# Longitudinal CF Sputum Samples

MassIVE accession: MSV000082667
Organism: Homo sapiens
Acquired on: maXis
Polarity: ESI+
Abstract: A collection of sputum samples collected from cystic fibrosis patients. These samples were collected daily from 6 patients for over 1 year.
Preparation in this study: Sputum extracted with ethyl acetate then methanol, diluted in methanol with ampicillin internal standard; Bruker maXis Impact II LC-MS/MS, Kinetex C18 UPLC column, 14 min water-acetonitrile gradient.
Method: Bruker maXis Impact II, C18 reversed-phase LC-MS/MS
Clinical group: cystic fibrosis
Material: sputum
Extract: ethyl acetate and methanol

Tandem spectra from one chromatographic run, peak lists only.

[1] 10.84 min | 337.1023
# mz | I(rel)
125.1337 | 7
143.0935 | 8
167.9921 | 9
213.1120 | 5
237.1180 | 8
289.0416 | 10
317.2229 | 8
335.1831 | 5
337.1050 | 100

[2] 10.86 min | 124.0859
# mz | I(rel)
79.0178 | 4
84.0542 | 3
98.0703 | 3
116.9762 | 4
124.0860 | 100

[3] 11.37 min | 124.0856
# mz | I(rel)
77.0377 | 3
124.0846 | 100

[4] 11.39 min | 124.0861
# mz | I(rel)
84.0546 | 2
124.0863 | 100

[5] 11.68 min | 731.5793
# mz | I(rel)
81.0689 | 4
184.0731 | 100
185.0764 | 5
307.2977 | 9
308.2977 | 4
337.2730 | 45
338.2774 | 14
339.2888 | 85
340.2907 | 16
391.2783 | 5
392.2933 | 32
393.2932 | 8
460.2874 | 5
462.2970 | 9
587.5391 | 23
588.5421 | 7
589.5522 | 26
590.5547 | 14
591.5630 | 7
728.5544 | 52
729.5638 | 20
731.5813 | 37

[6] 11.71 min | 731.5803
# mz | I(rel)
97.0999 | 5
121.1008 | 4
135.1147 | 7
149.1292 | 5
184.0735 | 97
185.0716 | 4
265.2516 | 7
294.3212 | 5
295.3222 | 4
307.2966 | 10
308.2955 | 5
337.2758 | 63
338.2777 | 15
339.2886 | 100
340.2913 | 26
390.2686 | 7
391.2874 | 4
392.2898 | 54
393.2959 | 15
460.2761 | 7
462.2997 | 7
466.3328 | 5
587.5381 | 21
588.5375 | 9
589.5540 | 26
590.5557 | 10
591.5644 | 8
728.5568 | 68
729.5601 | 36

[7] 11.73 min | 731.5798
# mz | I(rel)
83.0845 | 5
95.0859 | 5
121.0995 | 6
177.1643 | 4
184.0725 | 100
185.0707 | 4
294.3105 | 10
307.3008 | 12
308.2976 | 8
337.2745 | 63
338.2754 | 18
339.2889 | 96
340.2925 | 17
390.2754 | 7
392.2915 | 39
393.2944 | 11
460.2827 | 6
462.2930 | 8
463.3104 | 4
587.5420 | 17
588.5383 | 12
589.5490 | 18
590.5607 | 8
591.5336 | 4
591.5606 | 6
728.5554 | 49
729.5610 | 21
731.5856 | 34

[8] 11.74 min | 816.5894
# mz | I(rel)
184.0725 | 100
185.0752 | 6
757.5156 | 5
813.6866 | 16
814.6863 | 8
816.5858 | 10

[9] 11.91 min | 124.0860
# mz | I(rel)
83.0579 | 5
107.0609 | 3
124.0864 | 100

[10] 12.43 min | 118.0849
# mz | I(rel)
116.9719 | 6
117.9572 | 11
117.9772 | 4
118.0846 | 100

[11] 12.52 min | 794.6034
# mz | I(rel)
184.0725 | 100
185.0753 | 5
605.5495 | 21
606.5520 | 20
607.5594 | 4
791.5615 | 6
792.5915 | 5
794.6027 | 17

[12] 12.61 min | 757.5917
# mz | I(rel)
184.0724 | 100
185.0758 | 4

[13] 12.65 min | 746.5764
# mz | I(rel)
184.0725 | 100
185.0766 | 5
265.2540 | 4
603.5353 | 28
604.5384 | 14
605.5496 | 38
606.5532 | 15
744.5742 | 14

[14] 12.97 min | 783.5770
# mz | I(rel)
184.0725 | 100
185.0755 | 4

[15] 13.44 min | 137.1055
# mz | I(rel)
95.0537 | 12
109.0677 | 8
134.0976 | 17
137.1093 | 100

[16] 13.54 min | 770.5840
# mz | I(rel)
184.0729 | 100
629.5449 | 8
630.5505 | 6
768.5437 | 6

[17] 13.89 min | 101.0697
# mz | I(rel)
98.0087 | 13
101.0693 | 100

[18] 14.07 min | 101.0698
# mz | I(rel)
97.9917 | 10
101.0700 | 100

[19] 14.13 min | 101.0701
# mz | I(rel)
100.0731 | 8
100.5138 | 16
101.0700 | 100

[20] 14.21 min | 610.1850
# mz | I(rel)
91.0576 | 6
147.0616 | 6
149.0427 | 14
167.0546 | 13
221.0846 | 10
225.0446 | 7
226.0467 | 6
239.0970 | 33
266.9980 | 9
268.9794 | 6
281.0504 | 13
282.2801 | 14
283.0419 | 9
285.0100 | 34
286.0108 | 10
299.0632 | 37
300.0643 | 9
301.0608 | 7
344.9700 | 9
355.0712 | 100
356.0698 | 23
357.0680 | 23
359.0283 | 6
373.0753 | 8
374.0829 | 6
400.9820 | 15
401.9844 | 5
402.9364 | 5
416.0245 | 6
418.9937 | 34
419.9874 | 9
420.9927 | 6
577.1148 | 8
579.1397 | 5
595.5897 | 5
610.1837 | 100

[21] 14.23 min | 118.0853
# mz | I(rel)
76.9339 | 6
118.0861 | 100

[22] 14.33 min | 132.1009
# mz | I(rel)
86.0948 | 62
97.0042 | 11
119.0151 | 4
121.9683 | 7
132.0994 | 100

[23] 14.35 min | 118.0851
# mz | I(rel)
94.9459 | 5
118.0865 | 100

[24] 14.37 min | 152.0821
# mz | I(rel)
97.0135 | 18
110.0724 | 11
111.0192 | 13
124.0830 | 10
136.0956 | 7
152.0833 | 100

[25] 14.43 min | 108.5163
# mz | I(rel)
108.0401 | 37
108.0566 | 83
108.5162 | 100

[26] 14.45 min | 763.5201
# mz | I(rel)
101.0697 | 100
184.0732 | 75
279.2704 | 5
707.4949 | 7
760.5831 | 27
761.5859 | 9
763.5115 | 6

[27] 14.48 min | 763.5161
# mz | I(rel)
101.0694 | 100
102.0730 | 6
184.0719 | 36
760.5851 | 14
761.5842 | 6
763.5141 | 5

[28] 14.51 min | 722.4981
# mz | I(rel)
184.0726 | 47
185.0752 | 4
327.0772 | 6
383.1410 | 7
439.2014 | 16
495.2657 | 20
551.3281 | 17
552.3340 | 5
607.3949 | 17
608.3885 | 6
663.4534 | 41
664.4548 | 15
685.4348 | 100
686.4412 | 27
718.5805 | 5
719.5801 | 13
720.5779 | 6

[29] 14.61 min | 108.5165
# mz | I(rel)
88.0036 | 100
98.0114 | 63

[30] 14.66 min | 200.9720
# mz | I(rel)
84.9352 | 8
106.0573 | 7
114.9483 | 8
117.9331 | 6
132.9576 | 14
133.9575 | 8
137.9623 | 14
141.9587 | 7
155.9749 | 15
156.9748 | 15
158.9892 | 7
159.9498 | 18
160.9427 | 6
161.9679 | 7
176.9699 | 10
177.9552 | 33
178.9673 | 17
183.1792 | 10
183.9675 | 13
187.1043 | 6
200.9731 | 100

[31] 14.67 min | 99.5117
# mz | I(rel)
78.9962 | 18
87.0021 | 42
88.0027 | 76
91.0083 | 36
96.0108 | 75
97.0062 | 100

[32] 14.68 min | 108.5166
# mz | I(rel)
86.0109 | 5
87.0034 | 100
88.0022 | 6
89.0020 | 4
96.0094 | 64
98.0116 | 14
99.9483 | 9
105.0140 | 6
106.0131 | 6

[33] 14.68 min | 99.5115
# mz | I(rel)
87.0040 | 23
88.0042 | 31
89.0014 | 9
90.9496 | 5
96.0087 | 27
97.0089 | 100
98.0048 | 14

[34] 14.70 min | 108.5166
# mz | I(rel)
77.9989 | 6
87.0035 | 96
90.9473 | 4
95.0113 | 8
96.0083 | 100
98.0155 | 7
99.0111 | 6
99.9485 | 6
105.0126 | 12

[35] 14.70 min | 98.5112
# mz | I(rel)
86.0054 | 21
87.0033 | 90
87.0487 | 5
88.0058 | 11
90.9481 | 11
96.0095 | 100
97.0077 | 52

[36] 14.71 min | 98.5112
# mz | I(rel)
77.9991 | 6
86.0054 | 4
87.0033 | 100
88.0033 | 10
90.9469 | 10
95.0119 | 10
96.0086 | 88
97.0090 | 26

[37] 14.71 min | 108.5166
# mz | I(rel)
86.0058 | 11
87.0031 | 100
95.0076 | 4
96.0083 | 68
105.0145 | 9

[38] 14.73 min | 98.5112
# mz | I(rel)
77.9976 | 6
87.0032 | 94
90.9472 | 5
95.0108 | 14
96.0086 | 100
97.0085 | 11

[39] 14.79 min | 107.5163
# mz | I(rel)
86.0100 | 26
95.0108 | 100
96.0096 | 17
97.9899 | 26
104.0158 | 29

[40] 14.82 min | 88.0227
# mz | I(rel)
77.0007 | 15
77.9989 | 100
86.0054 | 27
